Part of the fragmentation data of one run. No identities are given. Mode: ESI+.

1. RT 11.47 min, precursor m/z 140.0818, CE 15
104.2863 592
106.6205 626
107.7701 999
132.5710 999

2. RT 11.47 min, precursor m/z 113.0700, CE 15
113.0716 999

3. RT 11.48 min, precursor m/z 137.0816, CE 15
136.0865 999

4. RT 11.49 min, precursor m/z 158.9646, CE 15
115.0542 999
121.0491 500
132.0525 500
145.0652 533

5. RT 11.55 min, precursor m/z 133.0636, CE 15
107.0610 999
131.0488 571

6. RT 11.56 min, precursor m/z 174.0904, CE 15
103.0541 571
105.0444 478
106.0660 714
110.8547 765
120.0560 999
132.0552 771
132.0817 657
144.0808 428

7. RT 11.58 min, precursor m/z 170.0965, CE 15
105.0452 274
109.8760 306
144.0802 902
153.0643 999
157.0895 548
170.0935 660

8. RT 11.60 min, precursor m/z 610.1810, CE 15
147.0656 182
194.1171 147
221.0838 520
266.9986 577
267.9948 154
268.2234 165
281.0517 380
286.0290 212
311.9829 165
326.9669 192
355.0692 999
357.0659 277
396.4280 147
400.9745 173
430.1731 185
466.5434 207
509.9714 205
610.1752 230

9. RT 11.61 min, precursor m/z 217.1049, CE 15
131.0864 554
133.9267 403
149.0834 439
157.0757 999
161.1041 366
178.0606 585
190.9493 779
191.9264 585
205.2619 658

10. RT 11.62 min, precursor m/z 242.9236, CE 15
136.0854 958
163.0812 791
185.9101 624
201.1374 999

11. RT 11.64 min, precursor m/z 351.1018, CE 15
123.0592 479
141.1049 312
152.1436 375
167.1305 375
174.8348 520
193.8559 364
209.9653 312
222.8059 375
224.0896 333
234.0854 999
243.2708 375
245.2027 541
258.1572 448
284.8413 343
323.1567 531
335.3723 375
336.3257 541
349.3246 416

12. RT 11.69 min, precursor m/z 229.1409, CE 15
107.0482 678
110.0882 322
114.9755 593
126.0927 440
131.9213 576
144.0613 254
145.1047 999
147.9114 356
154.0597 288
187.0962 390
198.1165 525

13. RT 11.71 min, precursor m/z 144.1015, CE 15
106.0429 999

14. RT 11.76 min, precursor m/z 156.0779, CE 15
104.3644 999
121.2486 585
156.0785 741

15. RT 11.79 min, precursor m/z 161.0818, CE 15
101.0075 250
102.0130 470
103.0402 749
104.8998 235
105.0353 397
107.0021 455
107.0948 498
108.0779 382
118.9939 235
120.0545 661
120.9004 220
122.9160 220
126.9010 279
127.8882 235
134.9651 367
137.0863 441
152.9871 999
153.0939 335

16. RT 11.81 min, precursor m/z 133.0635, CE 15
128.5745 999

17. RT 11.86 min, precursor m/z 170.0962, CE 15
133.0613 999
134.0312 652
150.8363 956
153.0637 999

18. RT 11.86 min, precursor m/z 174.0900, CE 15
115.0516 819
145.0757 999
159.0683 791
162.8385 916
174.0922 791

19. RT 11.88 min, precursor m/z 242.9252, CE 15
119.9826 690
129.8232 599
143.0898 472
149.1687 618
160.1144 781
169.8627 763
173.0593 562
176.8432 545
182.1133 472
183.0231 599
185.0121 527
188.8465 545
198.1664 454
201.0070 599
208.0994 527
215.9014 926
218.2487 581
222.9081 999

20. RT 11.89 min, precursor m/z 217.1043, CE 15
123.0631 657
124.0882 579
128.0631 631
132.0563 920
157.0970 447
162.0999 394
163.1098 999
164.0818 605
176.0020 421
189.1241 394
205.1179 548

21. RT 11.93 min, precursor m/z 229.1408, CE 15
111.5807 280
128.3038 421
158.2118 280
162.6796 543
169.7331 245
175.4740 456
180.0782 999
183.0602 263
229.1373 824

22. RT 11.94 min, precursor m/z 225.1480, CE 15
105.0703 145
117.0681 86
121.1008 117
123.0776 101
149.0979 82
177.0913 184
185.0235 105
196.1074 62
225.1465 999

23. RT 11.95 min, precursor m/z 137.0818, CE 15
122.0686 999
123.0549 803

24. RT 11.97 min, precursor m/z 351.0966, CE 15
107.8731 999
117.9958 607
133.0995 705
134.0315 862
154.8306 685
155.8235 627
170.8503 588
203.9802 979
209.7924 664
235.7484 627
243.7755 744
253.1895 881
269.9907 666
272.9614 586
313.6681 588
318.1860 588
342.3907 803
349.2971 588

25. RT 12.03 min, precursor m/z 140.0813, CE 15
140.0862 999

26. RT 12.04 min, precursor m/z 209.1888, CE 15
132.1374 930
138.0790 999
153.0733 861
161.0802 551
170.0759 586

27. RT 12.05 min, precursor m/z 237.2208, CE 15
105.2120 319
111.0802 489
176.0855 999
179.0819 361

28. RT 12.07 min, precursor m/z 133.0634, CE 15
106.0452 999
106.0629 486
117.9792 702
124.8780 405
124.9068 405
125.1522 594

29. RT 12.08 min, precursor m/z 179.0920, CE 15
110.1189 488
119.0852 999
127.0887 866
137.0505 466
150.0642 555
153.1138 333
153.9691 422
163.0339 355

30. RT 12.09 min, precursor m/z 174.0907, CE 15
108.0676 970
109.0743 999
133.0643 400
156.0880 542
158.0991 514

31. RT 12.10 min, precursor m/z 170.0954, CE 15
107.0428 689
142.0747 578
151.0483 883
170.0993 999

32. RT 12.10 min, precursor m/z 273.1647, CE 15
128.0612 166
161.1002 228
215.0257 156
223.0426 202
233.0165 184
273.1642 999

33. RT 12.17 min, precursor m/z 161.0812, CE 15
122.0719 922
123.0800 803
134.7269 765
161.0826 999

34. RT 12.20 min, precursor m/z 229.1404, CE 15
148.9124 341
216.1101 586
225.8999 999

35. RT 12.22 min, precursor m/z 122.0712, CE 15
108.2578 999
122.0695 791

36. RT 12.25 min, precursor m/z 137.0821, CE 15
100.8522 325
106.9433 464
108.9175 372
109.9015 372
110.0835 349
112.0393 325
115.9441 765
118.1192 349
119.9783 395
122.0697 372
122.0842 325
124.1017 534
124.8555 465
129.9381 999

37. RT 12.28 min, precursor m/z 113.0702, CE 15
100.2148 999
111.3615 868
111.4375 974

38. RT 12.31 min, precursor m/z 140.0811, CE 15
115.7513 999
115.8994 777

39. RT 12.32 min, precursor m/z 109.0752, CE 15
101.4117 999

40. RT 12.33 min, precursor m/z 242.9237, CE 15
128.2690 999
157.6952 749

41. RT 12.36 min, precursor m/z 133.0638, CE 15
103.0558 928
118.7544 999
123.7806 574
128.1317 717

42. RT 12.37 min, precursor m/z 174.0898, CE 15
106.0526 999
136.0270 339
139.0264 237
163.0824 542

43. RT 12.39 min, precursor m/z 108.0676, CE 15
106.0165 999

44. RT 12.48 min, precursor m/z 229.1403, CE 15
108.0210 999
129.0673 818
129.0772 749
134.8501 636
142.1515 726
149.0476 681
163.0995 636
229.1428 954

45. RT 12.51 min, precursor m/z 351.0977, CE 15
116.8662 438
122.1416 613
142.8181 426
153.1862 426
162.0002 466
168.1191 906
172.1159 919
190.0413 706
198.9569 639
201.9563 853
215.2019 519
228.1662 466
238.8773 999
265.2646 653
294.2183 706
305.1189 493
309.8940 413
329.0529 759

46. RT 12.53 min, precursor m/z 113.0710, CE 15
100.3500 574
103.6746 350
104.7843 375
105.7454 350
106.2884 775
108.1268 375
109.1651 999
111.5258 549
113.0700 496

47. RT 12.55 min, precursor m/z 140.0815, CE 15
109.7525 881
132.3218 999

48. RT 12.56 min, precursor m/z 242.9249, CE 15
114.0340 999
146.0953 676
173.0564 911
234.1204 470

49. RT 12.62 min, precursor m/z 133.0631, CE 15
102.1526 999
110.0140 714
125.1436 719
129.2909 661

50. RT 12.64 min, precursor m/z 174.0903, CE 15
118.0666 606
135.9659 820
160.0616 571
160.1143 999

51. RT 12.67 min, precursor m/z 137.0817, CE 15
122.0419 999

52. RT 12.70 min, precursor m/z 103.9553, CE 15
100.4404 999

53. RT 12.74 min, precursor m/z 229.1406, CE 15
119.0856 538
127.0541 428
158.0974 357
162.1015 880
188.0372 999
205.1028 357
217.0483 357

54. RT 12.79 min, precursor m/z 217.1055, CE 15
108.0545 599
109.0113 999
136.1719 428
144.0919 542
150.0629 457
163.0756 828
176.1175 913
191.9763 457

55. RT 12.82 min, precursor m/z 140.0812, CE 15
130.1307 416
130.1986 472
136.4423 999

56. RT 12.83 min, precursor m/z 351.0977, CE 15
110.2985 459
164.7902 567
253.0756 621
261.5421 783
263.9560 999
288.5509 378

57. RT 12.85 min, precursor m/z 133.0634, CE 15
100.8930 649
100.9496 475
106.9185 400
107.1134 885
107.9039 575
109.0408 350
110.1305 500
116.8573 425
117.0230 425
117.9712 375
121.8610 524
122.0833 999
122.1507 549
123.0037 450
124.9725 824
125.0568 375

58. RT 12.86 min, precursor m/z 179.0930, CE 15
109.9703 292
110.0728 230
119.0713 316
125.0514 461
137.0812 277
140.8335 215
164.0374 999

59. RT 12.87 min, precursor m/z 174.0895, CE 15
121.0639 348
132.0890 999
133.0618 272
138.9117 242
141.0719 227
150.0986 227
172.1143 288

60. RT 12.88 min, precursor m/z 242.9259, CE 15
145.0540 964
172.0735 999
177.2069 960
186.1258 861
199.1274 964
219.1379 758

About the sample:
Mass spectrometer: Waters SYNAPT G2-S
